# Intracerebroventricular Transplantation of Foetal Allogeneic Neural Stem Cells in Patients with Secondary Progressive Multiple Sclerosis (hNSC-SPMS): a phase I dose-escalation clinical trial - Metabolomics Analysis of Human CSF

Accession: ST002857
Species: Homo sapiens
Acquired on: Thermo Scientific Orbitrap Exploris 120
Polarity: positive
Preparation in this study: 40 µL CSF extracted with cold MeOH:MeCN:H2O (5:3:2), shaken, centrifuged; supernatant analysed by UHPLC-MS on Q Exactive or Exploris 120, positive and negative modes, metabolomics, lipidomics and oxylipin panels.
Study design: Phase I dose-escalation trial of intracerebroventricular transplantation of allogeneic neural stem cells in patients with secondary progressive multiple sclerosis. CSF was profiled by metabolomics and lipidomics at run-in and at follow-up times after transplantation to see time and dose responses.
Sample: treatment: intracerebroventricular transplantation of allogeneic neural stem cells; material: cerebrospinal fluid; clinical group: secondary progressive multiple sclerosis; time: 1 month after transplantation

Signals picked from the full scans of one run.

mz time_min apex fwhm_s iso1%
90.0084 2.03 1.1e5 3 -
802.1589 2.03 4.8e4 7 -
108.0230 2.03 3.9e4 7 -
185.1537 2.03 3.8e4 1 -
595.2226 2.04 1.8e5 8 -
263.1253 2.04 1.1e5 2 -
453.1886 2.04 7.3e4 2 -
554.8627 2.04 6.0e4 1 -
597.2200 2.04 5.0e4 6 -
279.0393 2.04 5.1e5 1 -
781.2269 2.04 3.2e5 7 -
227.2005 2.04 2.8e5 1 -
267.1928 2.04 1.1e5 2 -
253.0753 2.04 7.9e4 1 -
339.1415 2.04 5.6e4 1 -
321.1672 2.04 5.3e4 5 -
576.8758 2.04 5.0e4 1 -
669.1753 2.04 4.4e4 9 -
415.0524 2.05 4.4e5 2 21
357.0493 2.05 2.5e5 2 27
630.1919 2.05 1.5e5 11 -
338.2666 2.05 8.3e4 2 -
258.2064 2.05 6.1e4 1 -
237.1459 2.05 5.4e4 4 -
522.1367 2.05 5.1e4 8 -
215.1641 2.05 4.7e4 2 -
179.1430 2.05 4.3e4 1 -
391.1089 2.05 3.9e4 6 -
213.1097 2.05 6.9e5 2 8
265.1409 2.05 8.7e4 1 -
243.1592 2.05 7.6e4 2 -
271.1904 2.05 6.8e4 1 -
447.2929 2.05 6.1e4 1 -
209.1536 2.06 4.9e5 1 -
236.1621 2.06 1.1e5 1 -
311.1829 2.06 9.5e4 1 -
407.0661 2.06 8.7e4 4 78
214.1802 2.06 8.2e4 1 -
799.6695 2.06 6.5e4 12 45
747.6104 2.06 4.7e4 9 -
